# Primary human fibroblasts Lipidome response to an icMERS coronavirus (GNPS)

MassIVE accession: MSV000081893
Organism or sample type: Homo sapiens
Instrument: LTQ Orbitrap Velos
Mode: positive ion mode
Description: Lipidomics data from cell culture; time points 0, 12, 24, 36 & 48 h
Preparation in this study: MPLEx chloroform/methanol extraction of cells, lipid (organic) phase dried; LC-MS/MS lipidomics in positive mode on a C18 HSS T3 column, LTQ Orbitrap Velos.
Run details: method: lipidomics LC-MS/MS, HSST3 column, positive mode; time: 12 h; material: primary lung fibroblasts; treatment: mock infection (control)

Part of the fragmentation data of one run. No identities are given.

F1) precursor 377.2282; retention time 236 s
165.0885:100 153.0881:67 257.1032:66 151.0729:50 197.1154:40 302.1851:40 181.0833:38 243.0872:37 251.1637:31 195.0989:29 293.1884:24 244.0942:21 292.2013:21 240.2867:19 109.0638:19 123.0425:19 278.3169:15

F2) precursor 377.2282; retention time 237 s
359.2856:100 239.1286:60 345.1725:58 251.2666:48 354.8260:24 360.2238:22 319.2495:21 342.2655:20 317.2216:19 197.0605:15 329.3060:15 234.7572:13 213.1073:13 369.1850:12 303.1908:11 349.2822:11 289.3572:11 333.3264:11 358.3556:10 227.1951:10 201.1583:9 271.0711:9

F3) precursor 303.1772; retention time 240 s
271.2226:100 285.2340:83 286.1779:29 155.1249:20 257.2922:19 231.2369:18 229.1425:17 197.1459:12 211.1441:12 140.0916:12 201.1432:12 233.0533:10 228.1447:10 227.1380:9 258.9045:9 137.0099:8 243.1580:8 240.1741:8 275.2218:8 267.2631:8 198.1981:7 172.0506:7

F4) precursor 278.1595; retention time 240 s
129.0908:100 192.1589:70 260.1631:37 246.0834:32 174.1475:29 143.9733:21 95.0484:19 91.9498:18

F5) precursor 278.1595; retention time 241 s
260.1280:100 261.1679:63 215.1359:54 243.0749:46 218.1524:32 204.1714:31 143.0567:28 129.0795:18 115.0809:17 128.0243:16 246.2364:16 169.0924:14 192.2478:12 250.1800:11 196.0419:11 187.0281:10 232.1070:10 220.1834:9 178.1277:9 222.1557:7 219.2716:6 101.0564:6

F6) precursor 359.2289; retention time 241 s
123.0416:100 197.0784:65 137.0573:53 143.1180:52 211.0940:52 271.1140:44 285.1316:35 179.0681:16 255.1202:10 144.1017:10 271.1514:9 181.0839:8 197.1147:8 327.1774:7 289.0027:7 139.0732:6 227.0670:5 155.0675:5 269.1351:5 224.0673:5 195.0984:5 225.1101:4

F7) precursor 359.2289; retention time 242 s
143.0989:100 271.0789:53 341.2607:33 285.2080:30 122.9813:20 197.1402:19 211.1494:18 327.2371:9 137.0495:9 342.2625:8 255.1854:8 359.2246:8 217.1272:6 269.1367:5 179.0788:5 299.1419:5 227.1962:5 301.2769:4 313.3714:4 138.0764:4 221.2216:4 225.1345:3

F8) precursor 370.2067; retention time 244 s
353.2476:100 265.1307:20 177.1314:15 133.0511:7 221.1346:6 89.0790:4 352.2916:4 309.1513:2 338.3300:2 265.8104:1

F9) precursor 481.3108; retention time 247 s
472.8950:100 405.2422:38 463.3159:35 387.1574:32 369.2633:25 423.3226:18 156.9011:16 449.4161:13 464.2866:12 367.2480:10 421.3109:8 215.1263:7 393.3441:6 181.0779:6 123.1095:6 361.2932:4 353.3297:4 462.6666:4 464.9133:4 287.1525:4 305.2586:4 438.2463:3

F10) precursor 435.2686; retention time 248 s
98.9842:100 210.9496:17 212.9472:9 197.0797:4 133.0861:4 208.9527:4 103.0390:3 131.9217:3 255.1206:3 100.9883:3 123.0423:3 261.1115:2

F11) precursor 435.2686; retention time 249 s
417.3004:100 322.9853:95 426.7492:45 321.0589:35 403.2224:34 325.0987:31 329.2663:22 377.3247:22 405.4665:21 211.1474:20 361.2879:19 375.2617:18 418.3038:16 382.3525:14 303.2204:13 293.7698:12 365.3084:11 338.8380:11 376.3469:10 364.1781:10 338.2108:10 255.2523:9

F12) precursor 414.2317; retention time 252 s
397.2059:100 309.1629:19 221.0541:18 133.0171:12 177.0473:8 396.4094:6 265.0866:6 397.8813:4 353.1949:4 89.0093:3 329.1360:2 395.3933:1 325.1567:1

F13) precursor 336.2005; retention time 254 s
319.1698:100 318.2417:38 301.1331:36 123.0038:24 115.0110:17 261.1628:15 173.1624:14 201.0945:11 169.1252:10 251.1883:8 243.0803:8 101.1189:7 304.2728:6 141.0652:6 300.2538:6 203.1239:5 157.0959:5 143.0646:4 273.0360:4 249.2720:4 155.0760:4 99.1162:4

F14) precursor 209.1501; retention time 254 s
209.1509:100 139.0727:61 177.0884:5 180.1243:3 191.1066:2 135.0804:2 127.0727:2 167.1068:2 149.0961:1 163.1118:1 191.1434:1 113.0598:1 135.1170:1 151.0754:1 179.1040:1 121.1012:1

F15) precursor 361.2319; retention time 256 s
343.2217:100 287.1494:78 344.3358:35 269.2031:33 329.2411:32 255.1378:32 197.0772:31 213.1011:28 271.1906:19 211.2157:18 316.2247:17 229.0409:16 326.2064:13 155.0919:12 303.1635:8 199.0247:8 248.1509:7 289.1446:7 301.0372:7 313.1747:7 137.1345:7 179.0680:7

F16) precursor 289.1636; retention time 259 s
271.1701:100 272.1774:81 257.1773:23 261.2106:21 243.1449:20 171.1341:17 231.2336:17 247.1851:13 229.1870:12 233.2408:10 260.2407:9 253.2285:9 225.1218:9 140.1235:8 123.1215:7 244.1585:7 183.1505:6 201.1136:6 185.1248:6 227.1937:6 211.1196:6 215.1611:6

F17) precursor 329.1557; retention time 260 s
255.1441:100 197.0953:49 137.0027:27 183.0315:26 195.1102:17 181.0628:16 269.1841:12 123.0127:9 239.1130:7 311.2422:6 139.0864:6 253.1029:5 211.1586:4 237.1196:4 138.0644:4 165.0798:3 297.2075:2 181.9366:2 251.1993:2 283.2863:2 271.1950:2 95.1258:2

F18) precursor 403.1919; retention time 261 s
255.1204:100 197.0784:95 329.1578:83 123.0418:72 137.0574:67 195.0991:47 271.1145:44 211.0941:42 183.0628:36 181.0837:33 197.1149:24 151.0731:14 271.1516:14 139.0730:13 138.0653:12 269.1364:11 211.1305:11 179.0680:10 253.1409:8 237.1101:7 179.1045:7 105.0700:7

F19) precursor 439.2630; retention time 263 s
421.2365:100 379.2562:67 381.3008:54 351.2798:34 365.2845:31 307.1782:30 407.2631:27 363.1999:26 422.2722:23 309.2056:18 281.2361:18 235.1468:15 393.3354:14 409.3382:13 293.2997:12 395.1919:12 283.1236:11 325.0501:11 253.3043:11 377.2776:11 267.1072:11 221.0690:10

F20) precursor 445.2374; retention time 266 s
429.0907:100 371.1747:29 253.1202:17 195.0837:17 313.1821:13 311.2614:11 181.0541:8 385.2426:4 239.1525:4 340.9928:4 427.2978:3 255.0830:3 136.9897:3 237.1736:2 413.3382:2 122.9423:2 183.1234:2 297.2286:2 430.0507:2 295.2026:1 197.1762:1 307.2582:1

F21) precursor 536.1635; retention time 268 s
299.0620:100 281.0513:59 149.0450:52 415.0367:40 344.9764:23 167.0555:17 359.0287:16 223.0636:11 221.0842:10 341.0181:8 239.0949:6 326.9659:5 225.0430:4 147.0659:3 355.0700:3 503.1048:2 297.0829:1 255.1207:1

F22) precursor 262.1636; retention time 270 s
245.0993:100 227.0045:98 244.1677:79 217.0796:47 234.2412:26 127.1028:24 202.2063:17 185.2077:16 113.0826:12 216.2270:12 230.1679:10 209.2267:9 137.1102:8 199.0837:7 153.1320:6 247.1623:6 242.9934:6 157.1178:6 181.0842:5 186.1259:5 218.0528:4 203.1842:4

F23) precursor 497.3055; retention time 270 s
195.0988:100 151.0728:45 239.1252:38 163.0727:34 165.0883:20 271.1514:13 227.1252:12 207.0987:6 241.1407:4 197.1147:4 209.1147:4 283.1512:2 177.0886:2 315.1783:2 285.1646:1

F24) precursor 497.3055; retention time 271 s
465.3149:100 271.2075:35 315.2001:18 239.1490:17 195.1187:10 433.2348:6 227.1234:5 439.3226:4 479.3522:4 466.2292:3 163.0740:2 421.4036:2 401.1823:2 241.2784:2 253.0656:2 437.3096:2 151.1015:2 165.1007:1 480.2719:1 269.1908:1 403.3089:1 209.1706:1

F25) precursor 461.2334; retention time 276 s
255.0806:100 387.2022:92 329.1315:66 269.1391:52 195.0511:48 313.1341:33 253.1053:28 181.0113:16 237.1782:15 311.2545:15 443.3755:15 209.1385:15 197.1154:14 136.9882:13 369.2735:13 429.3654:12 327.2483:12 295.1705:11 401.2656:10 403.1944:10 414.4742:9 444.3506:9

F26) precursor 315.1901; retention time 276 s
163.0727:100 239.1251:33 177.0883:15 207.0987:11 209.1143:9 285.1671:2 187.0751:1

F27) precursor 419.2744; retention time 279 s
401.2830:100 345.2936:81 402.3175:52 287.2182:49 387.2199:45 275.2196:44 255.1018:44 213.1526:35 211.1039:32 271.1946:30 197.1339:29 389.2993:29 227.1735:27 361.2925:21 293.3128:21 315.1839:21 195.1727:21 327.2406:18 329.2613:17 313.1885:17 183.1402:15 385.3367:14

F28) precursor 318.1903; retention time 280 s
301.1487:100 157.0828:31 283.1306:21 300.2145:19 255.2380:10 99.1334:9 123.1172:8 243.1304:8 155.1809:8 169.1659:8 109.0799:7 113.1143:7 141.1222:6 209.1890:6 273.3074:5 256.1826:5 286.2536:5 241.2722:5 115.1334:5 225.0666:5 111.0616:5 183.1723:4

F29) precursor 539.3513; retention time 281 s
522.2104:100 463.2592:89 445.2581:52 215.0526:48 506.1566:34 481.2932:31 521.4204:27 181.0403:22 409.2448:10 427.2443:10 123.0361:10 284.0212:7 283.0787:7 411.3174:6 156.9581:6 530.4141:5 479.3234:5 282.0730:5 507.1376:5 429.2987:4 522.9366:4 212.9680:4

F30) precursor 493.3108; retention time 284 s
475.2648:100 435.2733:85 461.2267:48 433.2851:31 476.1432:25 285.1819:24 484.4793:22 403.1825:22 399.2996:21 417.3764:21 457.4343:21 255.1200:20 387.3063:20 482.2650:19 449.2978:18 329.2114:17 363.2475:17 287.2256:17 301.2682:16 431.3482:16 293.1325:15 463.0974:15

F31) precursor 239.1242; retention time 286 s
163.0323:100 209.1012:21 221.1245:21 179.0950:6 203.1096:4 207.1257:3 181.0586:3 133.0515:2 211.1305:2 163.7949:2 193.0641:2 139.0146:2 122.9821:2 149.1101:1 161.1530:1 177.0753:1 197.1938:1 151.0570:1 220.1996:1

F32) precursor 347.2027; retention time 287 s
329.2801:100 330.2245:46 315.2792:34 287.1571:32 275.1248:15 289.2684:14 311.3377:14 219.1388:13 304.3226:12 305.2558:12 303.3170:11 338.6684:10 283.2216:10 243.1778:9 139.0902:8 317.2138:7 319.3275:7 157.0645:7 237.2543:6 247.1642:6 301.2062:5 215.1923:5

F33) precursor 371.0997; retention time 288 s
286.0099:100 356.0703:84 103.0391:41 285.0095:39 267.9990:9 240.1275:7 111.0438:6 195.0987:6 123.0412:5 161.8700:5 128.1515:5 181.0099:5 100.0758:5

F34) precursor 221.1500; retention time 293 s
203.0851:100 161.0257:32 179.1003:25 151.0614:23 163.1234:13 175.1301:12 123.0683:12 193.2028:10 171.1671:7 177.0794:5 149.0450:4 204.0315:4 189.1378:4 119.0778:4 133.0793:3 185.2015:3 147.1684:3 125.0477:3 165.0625:3 153.1110:2 121.1159:2 135.1358:2

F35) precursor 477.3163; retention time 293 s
295.1872:100 255.1203:62 137.0573:39 102.1279:38 123.0418:34 269.1354:34 329.1575:31 197.0781:30 195.0993:28 181.0832:26 151.0724:24 271.0986:24 197.1149:20 285.1674:19 403.1977:18 211.0941:17 345.1888:17 271.1508:16 139.0730:15 183.0627:15 253.1406:15 209.1146:14

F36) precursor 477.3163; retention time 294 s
459.3237:100 460.3655:98 445.3585:76 403.3682:64 345.2492:50 271.1251:48 255.1335:41 419.2531:37 367.3334:37 269.2427:36 295.2080:34 285.1873:33 401.4413:31 383.2896:30 417.3701:24 329.2624:23 211.1448:22 385.1955:20 327.1457:19 349.3376:17 468.5132:16 387.3233:16

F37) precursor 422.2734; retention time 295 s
347.1916:100 365.2751:50 405.2902:35 213.1760:12 406.2190:8 363.2889:7 364.3769:7 391.2264:6 311.2705:6 329.3279:5 414.9958:5 215.1377:5 251.0526:5 349.3111:5 295.0669:5 335.3015:4 157.0997:4 323.1558:4 217.1416:4 393.4090:4 345.8678:4 265.3277:3

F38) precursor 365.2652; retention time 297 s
347.2080:100 307.2440:22 333.3152:21 348.2686:20 305.1132:19 277.2730:8 237.2166:6 291.2990:6 127.1128:6 329.2375:6 330.1624:6 319.1834:5 249.2049:5 289.1625:5 292.2675:5 227.0099:5 323.2549:5 301.1725:5 263.2456:5 123.0740:5 113.1116:4 265.2290:4

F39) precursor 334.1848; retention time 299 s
317.1260:100 316.1559:46 299.1530:26 171.1229:17 169.0629:15 97.1298:15 123.1492:14 115.0099:14 101.0004:14 113.0992:13 289.2240:11 141.1330:10 187.1017:10 167.1093:9 157.0953:8 274.2428:7 243.1064:7 302.2535:7 149.0896:7 137.0596:6 125.0153:6 298.2832:6

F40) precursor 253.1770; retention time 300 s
183.0821:100 235.1637:73 221.1708:23 151.0936:8 195.1183:8 217.1415:7 193.1024:5 207.1884:4 123.0783:4 211.2189:3 189.1967:2 183.8969:2 236.0248:2 225.1948:2 177.0977:2 175.1682:2 139.1288:2 197.2318:1 137.1740:1 209.1804:1 223.2560:1 179.1756:1

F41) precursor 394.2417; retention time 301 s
209.1171:100 135.0804:11 292.2021:7 376.2588:6 123.0804:3 97.0649:3 140.1422:3 377.2607:2 99.0438:2 358.2490:2 376.2007:2 282.2036:2 152.0696:1 205.8079:1 112.1245:1 149.9888:1 220.1515:1 164.0022:1 203.9785:1 374.9311:1 159.0723:1 334.2401:1

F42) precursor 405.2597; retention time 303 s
387.2113:100 388.3091:48 347.3764:23 373.1737:23 345.2993:18 342.3048:17 369.4101:14 304.2507:13 329.2985:11 292.2622:11 331.2738:10 370.3232:9 396.6874:8 139.1093:7 359.3300:7 138.1805:6 273.2531:6 361.2736:6 375.2484:6 249.2856:6 197.2064:5 321.3363:5

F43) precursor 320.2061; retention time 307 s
303.1169:100 285.1835:21 302.1561:17 227.1157:9 185.0916:7 245.1206:6 127.0701:6 157.1225:4 123.0964:4 267.1559:4 235.1101:3 303.9886:3 158.9512:3 226.2769:3 167.1011:2 284.1758:2 97.1288:2 113.0641:2 139.0177:2 181.1375:2 169.1386:2 260.0972:2

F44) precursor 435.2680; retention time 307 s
98.9843:100 143.1179:80 221.1507:46 293.1832:31 233.1505:27 210.9498:20 151.0723:9 209.1532:8 195.0986:8 281.1818:7 212.9477:7 155.1187:7 208.9525:7 139.0722:6 287.0997:5 417.2323:4 111.1120:4 262.0969:4 258.2776:4 392.3693:4 163.0724:4 255.2249:4

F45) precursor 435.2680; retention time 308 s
403.2678:100 417.3351:94 322.9989:73 281.1940:69 293.2036:56 265.2638:51 365.2360:46 324.9222:32 320.9440:25 143.0506:23 215.1592:23 377.2956:22 361.3413:21 253.2098:21 418.3267:19 371.3412:17 375.2652:17 399.2805:15 376.3918:15 183.1277:14 227.1435:13 372.3886:13

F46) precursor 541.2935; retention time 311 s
509.3347:100 315.2007:19 239.1002:14 271.1261:11 477.3058:5 195.1035:4 163.0440:3 523.4254:3 510.1986:2 524.2140:2 283.2284:2 359.2854:1 285.1347:1 508.0529:1 465.4323:1 481.3487:1

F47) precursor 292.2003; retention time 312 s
274.1968:100 275.0918:44 209.1483:32 257.1237:14 221.1881:13 169.0283:11 218.0707:10 256.2068:10 246.2568:9 131.0836:9 260.1580:8 234.2326:8 207.9084:5 232.1330:5 187.0075:4 233.1525:4 229.1594:4 245.1663:4 115.0149:4 217.1933:3 235.1060:3 273.1562:3

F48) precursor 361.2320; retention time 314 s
343.2583:100 344.1942:59 329.1581:35 326.3017:31 285.1913:24 301.2681:18 269.2420:17 315.2889:16 325.2728:14 316.2257:12 253.2279:11 211.2698:11 271.1991:9 251.1826:8 232.2379:7 304.1699:7 189.1435:7 298.2021:6 255.2261:6 270.2835:6 128.0851:6 226.2177:6

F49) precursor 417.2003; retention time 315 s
329.2709:100 399.2691:91 385.1562:42 400.2701:37 343.2289:28 255.1948:27 382.2865:21 398.3469:19 197.1395:18 371.2943:16 381.1800:16 211.0964:15 269.2475:14 315.2121:14 357.2066:14 285.2668:12 225.1274:12 227.1596:12 271.1967:11 359.2823:10 209.1036:10 287.3211:9

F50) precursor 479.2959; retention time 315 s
253.1768:100 140.1426:100 102.1276:98 265.1761:95 233.1540:89 391.2183:86 151.0732:82 297.2037:78 123.0802:75 97.0644:72 414.7466:72 265.1064:69 195.0969:67 109.1024:67 113.0584:66 123.0628:65 404.2114:62 137.0952:61 452.7578:60 211.9798:58 99.0447:58

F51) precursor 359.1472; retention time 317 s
251.1445:100 267.0955:49 341.1952:42 249.0815:30 127.0490:23 91.0725:17 144.9924:15 231.0534:10 219.0887:9 97.0674:9 201.0803:4 342.2309:4 105.0097:4 109.0905:3 123.0900:3 189.1270:2 129.0279:2 270.2385:2 271.1343:2 250.0072:2 313.3085:2 252.0438:2

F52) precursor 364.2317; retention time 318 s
346.2763:100 347.2430:70 113.0950:34 292.2995:29 329.2818:21 248.2371:21 304.2464:19 171.1010:17 332.2387:16 247.2781:15 306.3472:13 157.1197:13 287.2785:13 319.3127:12 271.2509:12 234.2452:10 227.2103:10 322.2975:9 336.3759:9 97.1026:9 328.2547:8 323.2106:8

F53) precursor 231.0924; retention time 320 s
213.1900:100 203.1359:62 175.1124:40 189.1769:32 185.1775:28 173.1872:23 171.1297:10 212.1643:9 124.1059:9 135.1141:8 214.1184:7 138.9827:6 187.1797:5 146.9872:5 161.1453:5 119.0309:5 157.1530:4 138.0783:4 123.1564:4 155.1560:4 184.2130:4 113.1266:3

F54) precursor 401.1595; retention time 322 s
265.0879:100 383.1886:84 371.2125:11 327.2238:6 313.1588:5 369.2745:5 255.1928:4 384.2768:4 197.0954:4 118.9718:4 253.1173:3 271.1872:3 211.0650:3 341.0996:2 382.3287:2 269.1822:2 355.3094:2 285.1967:2 366.2754:2 123.0462:2 229.1281:2 129.0459:2

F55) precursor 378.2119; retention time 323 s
361.2139:100 360.2544:73 157.0039:29 113.0460:29 99.0742:23 248.2118:21 111.0254:21 343.1888:19 346.2369:18 97.0325:18 342.2016:16 292.3073:15 359.3036:14 115.0675:13 285.2623:11 333.1775:10 329.1290:10 101.0552:10 318.1955:9 332.2360:9 320.2343:8 327.2213:8

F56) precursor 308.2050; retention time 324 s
290.2051:100 291.1758:25 276.1577:14 250.1843:8 155.1679:8 164.0351:7 272.3028:6 234.2877:5 280.2360:5 262.2686:5 180.1783:4 266.1497:4 123.0826:4 265.2182:3 231.0909:3 178.1970:3 273.1731:3 235.1609:3 220.2251:3 236.2581:3 236.9901:3 108.0243:2

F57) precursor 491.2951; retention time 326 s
309.2035:100 265.1773:69 151.0728:60 227.1254:23 277.1765:14 195.0989:12 233.1512:11 229.1435:10 221.1494:6 197.1149:6 123.0415:6 255.1199:4 133.0854:4 395.2157:3 211.0952:3 271.0993:3 125.0960:3 130.1588:3 171.1496:3 115.0756:3 197.0785:3 269.1357:3

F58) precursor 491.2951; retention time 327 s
459.3037:100 309.2123:71 473.2841:63 482.8880:32 433.2690:31 403.2049:24 265.2332:22 491.3001:21 474.3216:18 271.2221:13 415.3690:13 455.3783:13 456.3174:9 427.3300:9 329.2879:8 255.3150:7 285.1303:7 361.3829:7 229.1745:7 431.1628:6 379.3538:6 235.1599:6

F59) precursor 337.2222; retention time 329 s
320.2138:100 319.2230:37 292.2134:35 305.1747:23 265.2557:7 279.1679:7 277.2095:6 301.2064:4 291.1482:4 193.0384:3 261.1206:3 249.1733:3 179.1382:3 309.3039:2 253.2094:2 123.0892:2 275.2060:2 137.1178:2 169.1692:2 263.2153:2 295.1159:2 233.1706:2

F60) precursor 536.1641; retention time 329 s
299.0622:100 281.0515:61 149.0451:49 415.0373:44 344.9768:20 359.0290:15 167.0557:14 221.0845:11 223.0637:10 341.0181:8 239.0949:7 309.2036:5 326.9664:4 225.0437:3 355.0714:3 503.1082:3 147.0656:2 195.0996:2 310.2058:2 297.0838:2 277.1767:2 233.1505:1
